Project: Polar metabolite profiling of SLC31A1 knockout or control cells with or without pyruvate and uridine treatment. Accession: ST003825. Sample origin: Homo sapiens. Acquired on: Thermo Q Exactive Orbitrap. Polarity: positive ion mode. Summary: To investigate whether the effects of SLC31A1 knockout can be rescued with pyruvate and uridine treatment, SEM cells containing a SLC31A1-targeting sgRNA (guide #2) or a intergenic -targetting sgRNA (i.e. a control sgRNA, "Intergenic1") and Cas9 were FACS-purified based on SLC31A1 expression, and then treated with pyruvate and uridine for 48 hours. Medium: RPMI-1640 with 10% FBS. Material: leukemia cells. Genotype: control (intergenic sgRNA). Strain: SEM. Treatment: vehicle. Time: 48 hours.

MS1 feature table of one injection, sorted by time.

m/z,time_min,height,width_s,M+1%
246.001,7.50,7.3e4,32,-
347.058,7.50,5.4e4,29,-
164.067,7.53,1.8e5,36,-
206.066,7.53,1.7e5,63,-
385.073,7.53,1.2e5,36,-
123.040,7.53,1.2e5,38,-
251.988,7.53,4.4e4,6,-
227.103,7.53,4.1e4,18,-
147.076,7.53,3.7e4,14,-
295.113,7.53,3.5e4,12,-
358.367,7.53,3.2e4,11,-
170.129,7.55,2.0e5,32,-
191.103,7.55,1.6e5,18,-
319.112,7.55,6.1e4,75,-
340.123,7.55,3.1e4,11,-
482.149,7.60,4.7e4,27,-
341.097,7.60,4.3e4,11,-
230.113,7.63,2.2e5,20,-
144.102,7.63,7.8e4,21,-
221.085,7.63,6.8e4,35,-
318.129,7.63,6.4e4,15,-
120.070,7.63,5.5e4,18,-
469.094,7.63,5.4e4,26,-
296.072,7.63,5.1e4,17,-
236.014,7.65,2.3e5,24,-
351.042,7.65,2.3e5,11,-
440.942,7.65,2.0e5,8,-
403.084,7.65,1.8e5,64,-
277.089,7.65,1.4e5,14,-
443.078,7.65,6.7e4,21,-
355.063,7.65,6.1e4,20,-
760.577,7.65,6.0e4,51,-
75.055,7.65,5.2e4,51,-
343.063,7.65,4.5e4,8,-
200.017,7.65,4.5e4,18,-
413.066,7.68,7.8e4,81,-
323.079,7.68,6.1e4,32,-
512.160,7.68,5.7e4,39,-
367.015,7.68,4.7e4,8,-
246.097,7.70,2.8e5,27,-
391.086,7.70,2.7e5,24,19
510.145,7.70,7.1e4,20,-
238.082,7.70,5.2e4,8,-
346.085,7.70,5.2e4,11,-
448.117,7.70,3.8e4,12,-
168.077,7.73,1.4e5,21,-
285.071,7.73,7.8e4,46,-
344.096,7.73,6.6e4,66,-
369.078,7.73,6.3e4,55,-
389.068,7.73,5.6e4,10,-
356.118,7.73,5.1e4,8,-
150.027,7.73,4.0e4,15,-
457.075,7.73,3.8e4,6,-
162.076,7.75,2.4e5,67,-
156.102,7.75,1.5e5,16,-
292.083,7.75,1.2e5,11,-
217.071,7.75,9.2e4,42,-
256.045,7.75,5.6e4,15,-
173.092,7.78,3.9e5,19,-
244.129,7.78,1.2e5,18,-
209.003,7.78,8.6e4,15,-
384.112,7.78,5.6e4,12,-
359.038,7.80,2.9e5,10,-
354.083,7.80,2.1e5,24,-
213.123,7.80,1.6e5,72,-
243.097,7.80,9.5e4,36,-
358.042,7.80,8.0e4,7,-
161.165,7.80,6.9e4,33,-
212.055,7.80,6.6e4,38,-
159.186,7.80,6.5e4,42,-
335.097,7.83,1.0e5,48,-
199.071,7.83,1.0e5,31,-
528.101,7.83,9.2e4,19,-
294.117,7.83,6.0e4,14,-
788.609,7.83,5.6e4,30,-
205.082,7.83,5.6e4,42,-
308.097,7.83,5.1e4,24,-
270.118,7.83,5.0e4,20,-
336.128,7.83,4.8e4,38,-
172.061,7.85,2.0e5,52,-
221.066,7.85,1.5e5,10,-
163.071,7.85,1.2e5,24,-
384.091,7.85,7.6e4,12,-
444.378,7.85,5.0e4,39,-
192.041,7.88,3.7e5,16,-
385.127,7.88,3.4e5,16,21
149.027,7.88,3.4e5,13,-
331.043,7.88,3.1e5,12,-
195.061,7.88,2.4e5,46,-
326.088,7.88,2.3e5,13,-
208.045,7.88,2.1e5,67,-
258.061,7.88,2.0e5,45,-
500.105,7.88,1.9e5,12,-
196.060,7.88,1.9e5,22,-
160.024,7.88,1.6e5,40,-
403.097,7.88,1.6e5,45,-
275.107,7.88,1.3e5,52,-
178.035,7.88,1.1e5,45,-
400.124,7.88,1.0e5,7,-
151.030,7.88,9.6e4,28,-
330.047,7.88,9.1e4,7,-
328.103,7.88,9.0e4,15,-
139.039,7.88,9.0e4,45,-
154.044,7.88,8.8e4,37,-
352.123,7.88,8.3e4,79,-
216.050,7.90,2.6e5,13,-
205.191,7.90,1.9e5,97,-
148.097,7.90,1.4e5,15,-
333.059,7.90,1.2e5,16,-
502.121,7.90,1.1e5,15,-
377.118,7.90,1.1e5,54,-
192.065,7.90,8.0e4,18,-
306.129,7.90,7.8e4,10,-
349.087,7.90,7.4e4,28,-
316.101,7.90,7.4e4,60,-
304.102,7.90,6.1e4,42,-
272.088,7.90,5.2e4,12,-
271.092,7.93,1.7e5,25,-
471.113,7.93,1.6e5,10,-
362.107,7.93,1.4e5,57,-
359.107,7.93,1.4e5,27,-
302.052,7.93,1.4e5,10,-
297.097,7.93,1.3e5,10,-
332.062,7.93,1.0e5,13,-
264.108,7.93,9.0e4,31,-
140.071,7.93,8.8e4,10,-
250.988,7.93,8.2e4,93,-
399.087,7.93,8.1e4,25,-
376.134,7.93,7.9e4,31,-
329.086,7.93,7.8e4,57,-
203.056,7.93,7.7e4,24,-
171.040,7.93,7.6e4,24,-
152.071,7.93,5.8e4,28,-
498.108,7.93,5.3e4,16,-
115.123,7.93,5.2e4,51,-
430.090,7.95,2.0e5,54,-
233.085,7.95,1.8e5,34,-
98.984,7.95,1.3e5,12,-
319.022,7.95,1.2e5,7,-
325.030,7.95,1.0e5,10,-
370.133,7.95,7.5e4,78,-
168.069,7.95,6.5e4,84,-
211.071,7.95,5.9e4,18,-
321.000,7.95,5.0e4,9,-
366.114,7.98,2.6e5,10,-
446.052,7.98,2.0e5,10,-
192.038,7.98,1.9e5,15,-
707.070,7.98,1.7e5,9,-
497.059,7.98,1.6e5,9,-
185.045,7.98,1.5e5,31,-
177.043,7.98,1.4e5,7,-
342.043,7.98,1.3e5,10,-
180.087,7.98,1.2e5,18,-
285.013,7.98,9.1e4,9,-
721.050,7.98,8.9e4,9,-
374.107,7.98,7.0e4,96,-
368.117,7.98,6.5e4,15,-
192.034,7.98,6.4e4,19,-
369.077,7.98,4.4e4,13,-
338.050,8.00,3.7e5,10,-
244.082,8.00,3.7e5,18,-
340.046,8.00,3.6e5,10,-
810.128,8.00,3.3e5,15,31
566.133,8.00,3.2e5,16,27
363.091,8.00,3.0e5,21,-
719.053,8.00,2.9e5,9,-
336.052,8.00,2.4e5,10,-
173.021,8.00,2.3e5,12,-
444.055,8.00,1.9e5,9,-
494.150,8.00,1.7e5,16,-
499.056,8.00,1.5e5,7,-
285.046,8.00,1.3e5,7,-
448.049,8.00,1.3e5,9,-
501.053,8.00,1.3e5,7,-
179.041,8.00,1.2e5,7,-
245.113,8.00,1.1e5,28,-
554.132,8.00,1.1e5,18,-
582.127,8.00,1.0e5,22,-
334.113,8.00,9.8e4,54,-
127.050,8.00,8.7e4,112,-
158.081,8.00,8.7e4,40,-
317.085,8.00,8.7e4,57,-
391.052,8.00,8.0e4,6,-
413.047,8.00,7.3e4,12,-
181.061,8.00,6.9e4,12,-
284.098,8.00,6.4e4,30,-
290.098,8.00,5.9e4,18,-
263.095,8.00,5.4e4,12,-
491.101,8.00,5.2e4,28,-
215.055,8.03,3.5e5,28,-
142.050,8.03,2.8e5,25,-
229.082,8.03,2.4e5,45,-
304.065,8.03,2.1e5,22,-
167.034,8.03,1.9e5,30,-
160.061,8.03,1.9e5,33,-
336.072,8.03,1.9e5,24,-
287.076,8.03,1.2e5,15,-
231.050,8.03,9.2e4,10,-
544.152,8.03,7.5e4,21,-
572.143,8.03,7.4e4,15,-
446.150,8.03,7.4e4,10,-
205.068,8.03,7.2e4,9,-
194.102,8.03,7.0e4,40,-
168.011,8.03,6.7e4,9,-
304.113,8.03,6.3e4,43,-
383.092,8.03,6.2e4,12,-
274.080,8.03,5.9e4,19,-
460.203,8.03,5.8e4,9,-
210.061,8.05,3.5e5,24,-
239.066,8.05,2.8e5,54,-
260.076,8.05,2.6e5,46,-
90.055,8.05,2.5e5,13,-
193.047,8.05,1.8e5,22,-
482.094,8.05,1.6e5,12,-
410.072,8.05,1.5e5,13,-
602.156,8.05,1.4e5,18,-
264.071,8.05,1.4e5,31,-
333.080,8.05,1.3e5,22,-
146.045,8.05,1.2e5,46,-
242.066,8.05,1.0e5,42,-
290.086,8.05,7.6e4,54,-
358.054,8.05,7.4e4,22,-
227.066,8.05,6.9e4,64,-
322.112,8.05,6.2e4,58,-
190.071,8.08,3.3e5,27,-
192.058,8.08,2.9e5,22,-
291.052,8.08,2.7e5,15,-
308.078,8.08,2.3e5,13,-
218.066,8.08,2.1e5,31,-
315.080,8.08,2.0e5,18,-
174.076,8.08,1.8e5,63,-
208.082,8.08,1.8e5,42,-
313.033,8.08,1.6e5,15,-
147.029,8.08,1.6e5,10,-
227.103,8.08,1.6e5,30,-
305.097,8.08,1.2e5,52,-
143.045,8.08,8.6e4,45,-
320.097,8.08,8.3e4,42,-
192.069,8.08,8.1e4,15,-
188.055,8.08,7.8e4,24,-
290.055,8.08,7.7e4,10,-
598.123,8.08,7.1e4,9,-
308.097,8.08,6.4e4,10,-
345.042,8.08,6.3e4,10,-
157.050,8.08,5.9e4,13,-
216.087,8.10,3.0e5,22,-
307.065,8.10,2.0e5,60,-
246.061,8.10,1.7e5,51,-
380.117,8.10,1.6e5,52,-
366.138,8.10,1.3e5,82,-
192.123,8.10,1.2e5,11,-
516.119,8.10,9.5e4,15,-
264.089,8.10,8.9e4,27,-
405.113,8.10,7.8e4,36,-
251.051,8.10,6.9e4,15,-
378.102,8.10,6.2e4,24,-
327.079,8.10,5.4e4,24,-
106.086,8.13,1.8e5,30,-
209.077,8.13,1.7e5,40,-
259.092,8.13,1.7e5,24,-
387.089,8.13,1.4e5,20,-
124.039,8.13,1.2e5,51,-
176.055,8.13,1.2e5,21,-
200.056,8.13,9.9e4,55,-
324.092,8.13,9.1e4,39,-
246.001,8.13,8.4e4,22,-
285.071,8.13,8.2e4,21,-
170.045,8.13,8.0e4,28,-
331.064,8.13,7.4e4,28,-
158.045,8.13,7.3e4,71,-
429.062,8.13,6.7e4,18,-
257.066,8.13,6.6e4,7,-
295.102,8.13,4.8e4,23,-
232.043,8.15,3.8e5,21,-
214.032,8.15,2.5e5,18,-
273.058,8.15,2.0e5,19,-
303.068,8.15,1.9e5,19,-
301.053,8.15,1.8e5,28,-
234.077,8.15,1.2e5,19,-
316.063,8.15,1.1e5,61,-
194.085,8.15,1.1e5,57,-
355.063,8.15,6.7e4,21,-
189.985,8.15,6.1e4,11,-
304.102,8.15,6.0e4,15,-
329.047,8.15,5.4e4,11,-
300.070,8.15,5.2e4,18,-
338.071,8.15,4.9e4,9,-
407.081,8.18,1.7e5,27,-
291.082,8.18,9.1e4,39,-
140.034,8.18,7.5e4,51,-
317.047,8.18,7.0e4,14,-
337.087,8.20,2.3e5,8,-
263.087,8.20,1.9e5,25,-
123.989,8.20,1.2e5,17,-
666.129,8.20,1.2e5,12,-
203.056,8.20,9.4e4,17,-
205.082,8.20,8.5e4,33,-
182.033,8.20,6.4e4,28,-
472.239,8.20,5.7e4,8,-
389.069,8.20,5.1e4,18,-
212.055,8.20,5.1e4,17,-
127.039,8.20,4.5e4,11,-
302.098,8.23,3.4e5,15,-
238.092,8.23,2.4e5,27,-
396.112,8.23,1.1e5,34,-
270.109,8.23,6.5e4,31,-
279.090,8.23,6.2e4,39,-
372.091,8.23,5.8e4,11,-
563.108,8.23,5.5e4,6,-
241.155,8.23,4.5e4,14,-
322.106,8.25,9.1e4,11,-
386.128,8.25,6.5e4,34,-
363.031,8.25,5.4e4,15,-
233.113,8.25,5.3e4,17,-
178.071,8.28,3.6e5,36,-
347.057,8.28,3.4e5,21,-
247.140,8.28,2.9e5,15,-
342.102,8.28,1.6e5,31,-
146.081,8.28,1.3e5,102,-
314.084,8.28,9.5e4,14,-
628.130,8.28,6.9e4,24,-
308.133,8.28,6.6e4,18,-
294.118,8.28,6.4e4,17,-
346.112,8.28,6.3e4,36,-
354.102,8.28,5.9e4,17,-
340.076,8.28,5.4e4,8,-
234.061,8.28,4.0e4,15,-
398.128,8.30,1.5e5,103,-
401.068,8.30,1.2e5,24,-
349.123,8.30,8.0e4,26,-
267.090,8.30,5.7e4,18,-
349.075,8.30,4.6e4,8,-
231.047,8.33,1.6e5,11,-
584.144,8.33,1.3e5,15,-
434.096,8.33,5.9e4,21,-
261.072,8.33,5.7e4,20,-
346.123,8.33,5.6e4,11,-
213.048,8.33,4.4e4,6,-
288.070,8.35,1.2e5,28,-
390.102,8.35,9.5e4,17,-
194.066,8.35,7.6e4,24,-
199.060,8.35,5.7e4,14,-
275.124,8.35,4.6e4,8,-
319.063,8.38,2.7e5,23,-
274.092,8.38,2.4e5,23,-
292.102,8.38,2.1e5,58,-
376.094,8.38,1.5e5,31,-
191.103,8.38,1.2e5,9,-
431.057,8.38,1.2e5,12,-
595.113,8.38,8.8e4,14,-
205.118,8.38,8.7e4,12,-
187.108,8.38,6.2e4,8,-
310.112,8.40,3.4e5,16,-
512.160,8.40,1.9e5,12,-
332.095,8.40,1.8e5,17,-
328.103,8.40,1.5e5,12,-
197.056,8.40,1.3e5,20,-
333.059,8.40,1.3e5,13,-
218.114,8.40,1.2e5,22,-
412.144,8.40,7.9e4,13,-
161.092,8.40,7.0e4,10,-
310.124,8.40,7.0e4,7,-
435.116,8.40,6.0e4,8,-
416.139,8.40,5.3e4,11,-
330.129,8.40,5.2e4,9,-
269.106,8.40,4.2e4,17,-
291.118,8.40,4.1e4,14,-
107.065,8.43,3.3e5,12,-
78.067,8.43,3.2e5,12,-
196.073,8.43,2.5e5,24,-
88.112,8.43,8.0e4,15,-
530.172,8.43,7.6e4,9,-
75.100,8.43,6.1e4,40,-
528.156,8.43,5.7e4,19,-
138.091,8.43,5.1e4,19,-
290.269,8.43,4.3e4,10,-
114.055,8.45,3.9e5,7,-
524.161,8.45,2.4e5,13,20
358.114,8.45,2.4e5,12,-
556.148,8.45,1.3e5,13,-
124.073,8.45,9.5e4,10,-
401.213,8.45,8.5e4,22,-
532.131,8.45,8.2e4,7,-
460.146,8.45,7.6e4,9,-
293.086,8.48,3.9e5,31,-
363.069,8.48,2.6e5,13,-
196.064,8.48,1.5e5,10,-
132.104,8.48,1.3e5,10,-
293.010,8.48,1.1e5,12,-
144.138,8.48,9.1e4,112,-
385.051,8.48,7.1e4,9,-
395.106,8.48,6.5e4,15,-
84.064,8.48,5.6e4,25,-
161.165,8.48,5.3e4,30,-
157.074,8.50,1.0e5,19,-
322.123,8.50,9.5e4,6,-
510.144,8.50,9.2e4,15,-
362.073,8.50,9.0e4,7,-
358.072,8.50,5.9e4,12,-
176.092,8.53,3.0e5,13,-
